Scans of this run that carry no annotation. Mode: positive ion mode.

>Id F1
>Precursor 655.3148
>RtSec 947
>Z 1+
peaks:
655.3161	33
599.2535	100
543.1910	95
487.1288	11
387.1927	1
369.1828	41
339.1723	2
331.1309	1
313.1201	24
283.1094	9
257.0576	1
231.0782	2
227.0471	2
181.0262	7
175.0155	2

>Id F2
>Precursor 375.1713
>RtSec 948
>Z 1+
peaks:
375.1722	63
319.1093	100
291.1946	2
263.0468	48

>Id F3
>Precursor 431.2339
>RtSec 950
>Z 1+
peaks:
375.1719	75
319.1090	100
263.0466	41

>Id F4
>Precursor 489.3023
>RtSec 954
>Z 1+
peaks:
461.2402	1
433.2404	16
432.2372	4
431.1743	1
409.9269	1
377.1781	100
376.1750	66
375.1717	11
321.1151	15
320.1122	17
319.1097	6
306.7544	1
273.7000	1
264.0477	1
263.0431	1
263.0357	1
258.0991	1
210.1109	5
174.2234	1
165.1894	1
110.8970	1

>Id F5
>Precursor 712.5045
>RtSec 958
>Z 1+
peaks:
487.2964	4
431.2338	29
375.1716	100
319.1089	11

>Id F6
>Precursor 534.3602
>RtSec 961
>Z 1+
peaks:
531.7043	2
513.2770	2
489.4214	2
489.3027	7
433.2402	34
432.2361	17
431.2394	2
419.2978	2
393.0303	1
377.1777	100
376.1747	75
375.1713	19
321.1154	11
320.1119	15
319.1087	5
307.6822	1
288.3103	1
268.2163	2
258.1512	2
220.7644	1
191.0750	2
99.0773	1

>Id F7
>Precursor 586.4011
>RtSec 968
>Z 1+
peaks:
576.4080	40
569.4935	100
568.6783	63
552.5107	15
551.2338	55
547.5016	19
544.5538	18
543.5823	28
542.7893	14
529.2205	22
526.4799	37
524.3844	14
512.4042	15
502.6096	18
487.4070	57
485.4493	15
431.3079	35
425.4193	22
417.4539	24
412.4205	14
344.3386	16
279.3310	14

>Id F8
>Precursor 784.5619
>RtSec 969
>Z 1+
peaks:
767.6531	6
766.7031	60
766.0809	11
741.2616	2
728.6630	29
725.6717	4
696.8053	3
605.2278	2
599.6180	5
490.8014	2
487.3150	39
431.4913	8
430.8033	2
409.3502	2
299.3250	2
298.2371	100
281.2712	4
280.3076	7
263.1285	3
211.0910	2
205.1283	1
184.1415	4

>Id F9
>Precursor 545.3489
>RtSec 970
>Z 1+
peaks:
527.3308	5
519.1658	3
295.9810	4
266.1411	4
260.1395	3
257.0633	3
185.0766	14
184.0731	100
105.1097	4
104.1067	28
94.1075	3

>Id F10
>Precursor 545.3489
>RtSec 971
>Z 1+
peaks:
536.9761	3
528.3107	8
527.4705	100
526.3898	30
514.8619	4
503.3165	7
500.5976	4
486.0641	8
485.2083	41
483.3398	3
471.4391	3
453.0835	2
403.3433	5
375.3481	4
362.2700	4
318.3505	17
255.0277	3
248.0872	2
230.2003	3
185.0997	7
183.9688	52
168.0961	4

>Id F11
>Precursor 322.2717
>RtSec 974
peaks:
305.3132	100
304.2510	60
287.2622	15
286.2582	3
280.9812	3
277.2025	8
263.1956	8
262.0575	4
257.2150	3
252.2743	6
245.0323	3
238.2166	4
235.0140	4
224.2761	4
222.1672	3
203.1149	3
198.0985	25
184.1180	3
170.1601	6
163.0845	5
159.1637	3
155.0081	4

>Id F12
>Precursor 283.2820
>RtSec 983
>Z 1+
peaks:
266.2430	100
265.2402	33
248.2154	50
247.2218	15
237.2143	2
227.2387	4
213.1686	2
211.1148	3
199.2241	2
193.1645	2
185.2067	3
177.1380	3
171.1992	4
163.1194	3
156.1502	2
150.0192	2
149.0669	3
136.0554	2
135.0685	2
123.1417	3
108.9731	3
97.0784	3

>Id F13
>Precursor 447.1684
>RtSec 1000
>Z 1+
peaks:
438.9900	3
431.1458	25
430.2018	6
429.3567	16
403.4470	2
391.1298	69
387.2923	5
365.4131	2
343.4080	3
335.2275	100
307.2511	4
289.3249	11
279.0936	19
271.2846	25
259.0722	19
243.1170	5
241.2049	10
223.0378	6
215.1494	11
193.1477	2
159.0197	4
141.0857	11

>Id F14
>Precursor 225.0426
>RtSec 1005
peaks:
211.0818	31
209.7939	16
209.0699	82
207.1337	100
190.0036	9
189.2184	43
183.1336	25
179.2291	9
169.0387	36
165.2072	36
161.1472	14
153.1967	6
141.0712	25
137.0553	11
124.1554	6
123.1038	21
109.1331	10
97.1066	6
95.0375	13
82.9555	6
81.0507	9
69.0250	8

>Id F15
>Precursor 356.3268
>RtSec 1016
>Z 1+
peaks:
341.1631	16
340.3480	18
339.3883	100
321.3134	42
315.2937	23
313.2931	5
311.1718	29
301.3451	23
298.2509	11
287.1894	14
277.2231	14
274.9359	7
273.2705	5
271.2496	7
269.1145	11
211.1295	7
203.1220	6
201.0425	9
189.1946	6
149.0879	17
141.0156	6
137.1451	12

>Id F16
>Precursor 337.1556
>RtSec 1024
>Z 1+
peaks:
337.1555	100
320.2603	3
319.2625	8
289.8774	3
288.9398	2
165.1268	3
150.0131	2
123.1166	3
121.1012	3
109.8816	2
109.1010	4
97.0273	2

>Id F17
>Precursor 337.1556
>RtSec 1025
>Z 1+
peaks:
320.2737	6
319.2639	100
294.0228	4
293.2279	3
292.2874	8
291.2883	6
283.2740	3
281.2612	7
279.2077	5
277.2209	10
265.1773	5
263.2375	10
251.2224	4
245.1973	12
231.1216	4
223.1898	6
215.1207	4
191.1016	3
183.1522	7
163.1123	5
153.0872	3
138.9835	3

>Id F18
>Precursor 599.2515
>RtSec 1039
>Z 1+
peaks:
599.2527	34
565.1033	1
557.7121	1
543.1903	100
506.7312	1
487.1281	18
393.0893	1
369.1822	21
331.1301	2
313.1195	55
283.1089	11
257.0566	3
239.0459	1
231.0771	3
227.0470	4
185.0762	2
184.0730	14
181.0254	5
175.0148	5
167.1685	1
161.0371	1
99.0235	1

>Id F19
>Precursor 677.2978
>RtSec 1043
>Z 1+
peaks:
659.6011	19
621.2512	100
619.4775	17
617.4882	17
616.3548	20
605.8788	19
601.7321	18
592.4175	50
562.4448	12
517.6087	24
505.4247	30
478.4616	13
471.2315	27
363.4205	13
335.3346	29
334.3712	17
319.2941	16
318.3006	12
304.2557	11
291.2821	12
220.0881	11
194.0953	12

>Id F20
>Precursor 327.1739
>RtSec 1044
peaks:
310.2837	13
309.2504	46
292.1939	12
291.2145	4
284.2530	5
267.1836	7
265.2117	2
255.1437	3
253.1738	4
250.9440	55
249.2913	17
237.1829	4
225.1544	2
207.7675	4
207.0511	100
205.1214	6
181.1314	2
179.1051	3
177.1079	3
174.9465	3
135.0165	2
105.0070	5

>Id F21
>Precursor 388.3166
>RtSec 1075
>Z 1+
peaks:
372.3801	4
371.3060	100
370.3927	21
346.3614	8
343.3077	70
342.3607	4
331.2524	7
329.9977	5
329.2861	5
328.2687	17
325.3607	20
316.3255	6
304.8291	10
300.2479	3
278.3499	4
265.1682	4
263.1835	3
194.0919	4
151.1878	3
148.1656	5
119.9224	3
115.0854	4

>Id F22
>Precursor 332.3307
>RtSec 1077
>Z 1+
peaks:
318.2610	8
316.2612	24
315.3018	46
314.1790	25
312.3720	3
302.0099	4
296.3522	32
287.1804	6
279.2120	6
276.2968	8
274.2490	4
261.3302	3
241.0851	3
240.2733	100
236.1764	10
235.2029	4
234.1342	4
189.1799	11
155.1124	3
128.0360	7
122.0166	5
91.0028	18

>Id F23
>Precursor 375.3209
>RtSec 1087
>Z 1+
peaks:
358.3488	8
357.3489	18
319.1533	22
316.1723	14
217.1961	6
216.1068	15
188.0522	100
186.1163	7
172.0513	61
170.1037	18
155.0726	23
153.0950	19
142.0227	25
134.9647	71
125.0764	43
117.0761	7
110.9940	13
109.0812	8
107.0308	28
97.0609	6
93.0884	10
91.0921	6

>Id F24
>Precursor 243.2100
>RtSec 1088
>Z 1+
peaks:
225.2025	4
215.1268	46
201.1129	41
187.0858	91
175.0537	29
173.1109	100
163.1573	6
161.0540	56
159.0580	53
149.1721	10
147.0490	34
145.0123	43
135.0956	17
133.0321	20
131.0164	31
123.0497	8
120.9741	16
119.0302	12
109.1042	6
107.1449	4
104.9847	3
95.0312	3

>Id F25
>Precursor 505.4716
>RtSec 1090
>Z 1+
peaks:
489.2289	2
488.4025	24
487.3631	23
469.3980	2
460.4690	2
449.4352	4
447.2911	2
445.2788	2
364.2789	93
363.3206	6
278.8821	1
278.1641	100
261.2096	14
260.3075	2
244.0946	1
243.1556	17
228.1951	4
222.1553	2
177.0763	2
170.1289	3
163.0311	5
141.9980	2

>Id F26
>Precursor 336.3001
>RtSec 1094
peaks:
320.1826	18
319.3494	100
300.1899	36
294.3171	12
280.9414	15
280.2062	23
276.2610	10
264.3152	16
258.0092	10
252.0877	11
240.1974	28
227.1905	16
223.1201	20
220.2157	44
218.8383	15
217.8158	9
189.1838	22
180.0126	36
170.1436	10
152.0121	13
150.1909	10
123.0851	14

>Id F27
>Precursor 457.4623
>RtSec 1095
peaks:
450.9224	5
281.8319	5
230.2385	45
229.2356	100
228.2321	63
199.9597	5
162.2035	4
143.8578	5

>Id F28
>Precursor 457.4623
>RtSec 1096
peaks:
230.1994	56
229.2150	100
228.2245	50

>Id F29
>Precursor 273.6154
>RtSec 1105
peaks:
257.2064	28
256.2691	34
255.2816	100
244.2254	4
231.2432	3
229.1844	8
227.2520	5
218.1240	3
217.1372	7
213.2278	3
177.1965	11
175.1173	8
174.0101	4
171.1361	5
167.1473	24
164.1780	4
163.0291	7
159.1573	9
155.0709	4
149.0639	3
148.1468	3
121.0318	5

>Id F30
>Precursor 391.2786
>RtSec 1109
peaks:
333.2760	8
331.1706	5
321.1835	12
307.2065	4
301.2379	4
300.2292	12
288.8584	4
287.3173	4
275.2621	3
267.7483	4
186.8270	3
167.0333	7
151.8883	3
151.1990	3
149.0231	100
131.9305	5
127.0793	4
123.1159	4
113.9198	14
109.1005	6
95.0852	4

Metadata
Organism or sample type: Homo sapiens
Instrument: LTQ Orbitrap Velos
Preparation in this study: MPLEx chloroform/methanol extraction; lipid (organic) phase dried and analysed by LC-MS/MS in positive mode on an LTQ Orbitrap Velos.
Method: lipidomics, positive mode
Treatment: mock infection
Material: Calu-3 2B4 cells
Time: 3 hours
Study: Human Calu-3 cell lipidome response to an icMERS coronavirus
